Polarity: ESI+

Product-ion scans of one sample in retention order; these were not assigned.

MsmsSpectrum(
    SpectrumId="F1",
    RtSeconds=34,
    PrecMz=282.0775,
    Mz=[127.051,154.065,182.063,188.027,194.063,198.060,210.055,210.090,211.054,222.016,238.092,239.093,266.958,282.080],
    intensity=[0.08,0.07,0.47,0.07,0.24,0.10,0.15,0.40,0.10,0.06,0.38,0.06,0.07,1.00]
)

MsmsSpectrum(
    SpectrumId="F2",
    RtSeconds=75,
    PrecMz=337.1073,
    Mz=[83.049,163.052,204.115,246.923,271.994,275.087,291.864,326.127,332.865,337.106],
    intensity=[0.10,0.04,0.08,0.05,0.06,0.08,0.07,0.10,0.07,1.00]
)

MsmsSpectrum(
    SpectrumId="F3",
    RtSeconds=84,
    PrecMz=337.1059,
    Mz=[202.858,204.914,243.025,252.068,258.973,267.998,276.161,277.158,280.939,291.134,294.042,303.274,335.188,337.108],
    intensity=[0.05,0.08,0.06,0.07,0.05,0.11,0.05,0.06,0.07,0.12,0.07,0.06,0.05,1.00]
)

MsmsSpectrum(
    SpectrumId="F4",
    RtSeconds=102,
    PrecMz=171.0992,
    Mz=[78.997,107.959,121.006,122.018,125.098,125.989,138.074,139.024,147.988,149.004,163.017,167.011,171.100],
    intensity=[0.06,0.08,0.07,0.07,0.14,0.05,0.10,0.12,0.09,0.07,0.05,0.06,1.00]
)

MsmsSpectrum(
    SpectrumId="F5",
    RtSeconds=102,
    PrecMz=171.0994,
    Mz=[84.959,88.014,112.045,121.011,131.921,153.082,158.063,171.099],
    intensity=[0.05,0.09,0.06,0.05,0.06,0.05,0.08,1.00]
)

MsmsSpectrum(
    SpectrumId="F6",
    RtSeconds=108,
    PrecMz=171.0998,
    Mz=[90.946,96.088,130.962,130.990,139.018,143.997,147.972,148.020,171.100],
    intensity=[0.07,0.08,0.08,0.10,0.17,0.05,0.12,0.08,1.00]
)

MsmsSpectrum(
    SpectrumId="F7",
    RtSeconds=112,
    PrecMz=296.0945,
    Mz=[117.995,163.028,166.073,168.081,180.078,188.969,208.070,235.136,236.073,240.067,257.150,268.058,294.175,296.092],
    intensity=[0.04,0.03,0.04,0.06,0.07,0.06,0.06,0.04,0.11,0.04,0.04,0.05,0.04,1.00]
)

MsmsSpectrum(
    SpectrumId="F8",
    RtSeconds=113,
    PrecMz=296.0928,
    Mz=[152.064,158.921,165.054,166.065,173.094,180.082,200.014,208.042,236.066,237.080,240.070,262.227,268.056,296.094],
    intensity=[0.04,0.02,0.02,0.04,0.02,0.08,0.04,0.02,0.12,0.03,0.03,0.03,0.04,1.00]
)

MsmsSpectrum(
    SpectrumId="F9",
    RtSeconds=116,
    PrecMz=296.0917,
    Mz=[125.135,152.054,168.085,179.067,180.082,195.075,200.078,225.075,226.054,234.997,236.076,268.046,272.921,296.095],
    intensity=[0.08,0.08,0.10,0.09,0.10,0.07,0.12,0.07,0.08,0.07,0.06,0.10,0.07,1.00]
)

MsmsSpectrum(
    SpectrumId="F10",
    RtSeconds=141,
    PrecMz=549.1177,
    Mz=[108.044,124.087,156.012,186.033,204.045,213.114,279.092,280.094,281.090],
    intensity=[0.06,0.21,0.18,0.06,0.27,0.04,1.00,0.11,0.04]
)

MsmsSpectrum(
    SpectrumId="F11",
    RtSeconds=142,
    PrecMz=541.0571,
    Mz=[92.049,108.044,116.028,156.011,157.015,271.032,272.034,273.030],
    intensity=[0.05,0.22,0.05,0.81,0.04,1.00,0.11,0.06]
)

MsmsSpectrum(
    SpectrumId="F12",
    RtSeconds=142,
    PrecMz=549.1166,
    Mz=[108.043,124.086,156.011,186.036,204.045,205.046,213.114,279.092,280.096,281.095],
    intensity=[0.08,0.18,0.19,0.04,0.26,0.05,0.05,1.00,0.15,0.03]
)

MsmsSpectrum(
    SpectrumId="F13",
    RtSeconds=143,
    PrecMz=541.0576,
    Mz=[80.049,92.049,108.044,156.011,157.008,165.993,179.971,204.067,232.996,271.031,272.026,395.484,507.501],
    intensity=[0.08,0.11,0.24,0.75,0.06,0.04,0.03,0.05,0.03,1.00,0.10,0.03,0.05]
)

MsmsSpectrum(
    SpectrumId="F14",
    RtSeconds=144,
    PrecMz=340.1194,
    Mz=[183.066,211.056,221.080,222.094,240.072,240.102,250.084,264.008,268.096,269.107,296.095,312.084,329.172,340.117],
    intensity=[0.14,0.10,0.13,0.25,0.14,0.12,0.18,0.12,0.49,0.17,0.12,0.41,0.10,1.00]
)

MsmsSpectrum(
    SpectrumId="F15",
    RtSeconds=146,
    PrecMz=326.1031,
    Mz=[154.064,167.072,182.062,194.062,196.076,210.053,211.063,224.070,254.044,270.079,282.078,298.072,299.075,326.103],
    intensity=[0.06,0.04,0.22,0.06,0.03,0.07,0.02,0.02,0.06,0.05,0.18,0.22,0.04,1.00]
)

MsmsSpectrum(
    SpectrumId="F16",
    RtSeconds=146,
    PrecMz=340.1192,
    Mz=[167.084,178.062,183.069,211.063,220.085,222.092,240.063,250.087,268.100,296.090,312.080,320.148,338.159,340.118],
    intensity=[0.16,0.20,0.16,0.21,0.15,0.21,0.35,0.30,0.34,0.26,0.19,0.30,0.18,1.00]
)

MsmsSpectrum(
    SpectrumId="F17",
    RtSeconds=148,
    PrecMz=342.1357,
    Mz=[167.072,170.099,196.112,198.091,199.101,210.090,224.108,252.103,270.117,296.044,296.093,297.094,298.144,342.139],
    intensity=[0.09,0.09,0.08,0.08,0.08,0.24,0.45,0.35,0.11,0.11,1.00,0.38,0.58,0.38]
)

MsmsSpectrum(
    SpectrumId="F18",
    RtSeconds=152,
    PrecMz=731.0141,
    Mz=[108.044,156.010,285.021,287.017,322.970,340.979,342.981,358.992,360.986,377.002,379.000,624.994,625.993,626.990],
    intensity=[0.24,0.51,1.00,0.27,0.12,0.22,0.15,0.60,0.11,0.65,0.28,0.46,0.13,0.25]
)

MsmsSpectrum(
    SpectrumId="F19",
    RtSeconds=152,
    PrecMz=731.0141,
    Mz=[130.017,156.012,250.007,285.022,287.021,322.970,340.977,358.988,360.984,376.997,378.997,624.992,626.993,629.000],
    intensity=[0.08,0.49,0.08,1.00,0.21,0.09,0.13,0.48,0.08,0.53,0.15,0.46,0.27,0.07]
)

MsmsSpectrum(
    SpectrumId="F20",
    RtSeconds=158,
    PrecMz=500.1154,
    Mz=[115.051,132.086,163.092,189.110,213.091,278.132,285.127,288.156,311.099,312.111,314.128,340.139,361.844,500.119],
    intensity=[0.07,0.07,0.11,0.12,0.10,0.08,0.07,0.10,0.22,0.09,0.07,0.21,0.09,1.00]
)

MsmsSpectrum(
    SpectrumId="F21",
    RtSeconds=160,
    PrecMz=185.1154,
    Mz=[98.991,109.108,112.973,116.989,126.099,127.073,133.035,151.114,156.998,163.112,164.030,169.081,179.038,185.113],
    intensity=[0.14,0.10,0.11,0.13,0.13,0.12,0.15,0.09,0.15,0.21,0.09,0.10,0.10,1.00]
)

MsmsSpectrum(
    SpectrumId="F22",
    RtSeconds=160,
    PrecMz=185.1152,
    Mz=[80.020,98.975,121.066,123.075,131.966,132.000,144.000,162.010,167.112,180.017,185.115],
    intensity=[0.11,0.09,0.08,0.05,0.16,0.08,0.08,0.06,0.14,0.06,1.00]
)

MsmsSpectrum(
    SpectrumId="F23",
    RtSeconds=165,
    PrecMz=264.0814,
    Mz=[103.009,120.989,133.030,140.999,148.058,155.070,171.099,197.013,221.124,231.100,241.092,260.088,262.182,264.082],
    intensity=[0.06,0.06,0.06,0.09,0.06,0.06,0.07,0.07,0.07,0.07,0.06,0.06,0.06,1.00]
)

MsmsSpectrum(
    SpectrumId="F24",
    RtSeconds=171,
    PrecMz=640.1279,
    Mz=[156.011,311.083,312.084,333.064,334.068,385.049],
    intensity=[0.04,0.16,0.03,1.00,0.11,0.08]
)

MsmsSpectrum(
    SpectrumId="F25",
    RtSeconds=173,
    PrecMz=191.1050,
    Mz=[77.103,98.974,117.074,122.974,168.941,181.131,191.107],
    intensity=[0.11,0.10,0.10,0.07,0.04,0.11,1.00]
)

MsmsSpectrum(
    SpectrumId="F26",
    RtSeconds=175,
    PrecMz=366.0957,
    Mz=[115.074,257.922,283.094,298.101,305.985,309.043,319.107,346.318,366.099],
    intensity=[0.11,0.09,0.11,0.07,0.13,0.07,0.09,0.06,1.00]
)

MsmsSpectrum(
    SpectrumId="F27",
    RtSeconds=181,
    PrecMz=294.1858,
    Mz=[115.053,116.994,160.087,173.013,178.079,181.088,193.095,203.089,216.094,233.117,237.100,247.180,264.877,294.183],
    intensity=[0.25,0.10,0.09,0.13,0.19,0.19,0.13,0.16,0.11,0.09,0.10,0.18,0.13,1.00]
)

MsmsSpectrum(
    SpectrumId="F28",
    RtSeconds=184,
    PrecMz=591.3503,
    Mz=[91.054,105.070,117.069,178.077,179.085,191.086,192.089,203.087,204.093,205.100,218.109,233.133,278.191,279.193],
    intensity=[0.05,0.05,0.07,0.04,0.03,0.11,0.03,0.04,0.04,0.04,0.05,0.20,1.00,0.17]
)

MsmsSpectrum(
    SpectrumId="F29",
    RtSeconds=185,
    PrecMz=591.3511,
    Mz=[91.054,105.069,117.069,178.079,191.085,203.085,204.092,205.099,218.110,233.133,278.191,279.194],
    intensity=[0.06,0.07,0.06,0.05,0.11,0.05,0.04,0.06,0.06,0.19,1.00,0.18]
)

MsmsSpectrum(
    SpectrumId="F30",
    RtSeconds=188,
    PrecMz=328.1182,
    Mz=[115.053,156.082,170.095,182.098,198.089,200.098,226.083,282.026,282.077,283.079,284.098,300.083,301.088,328.121],
    intensity=[0.06,0.05,0.21,0.09,0.53,0.04,0.04,0.05,1.00,0.13,0.13,0.88,0.14,0.08]
)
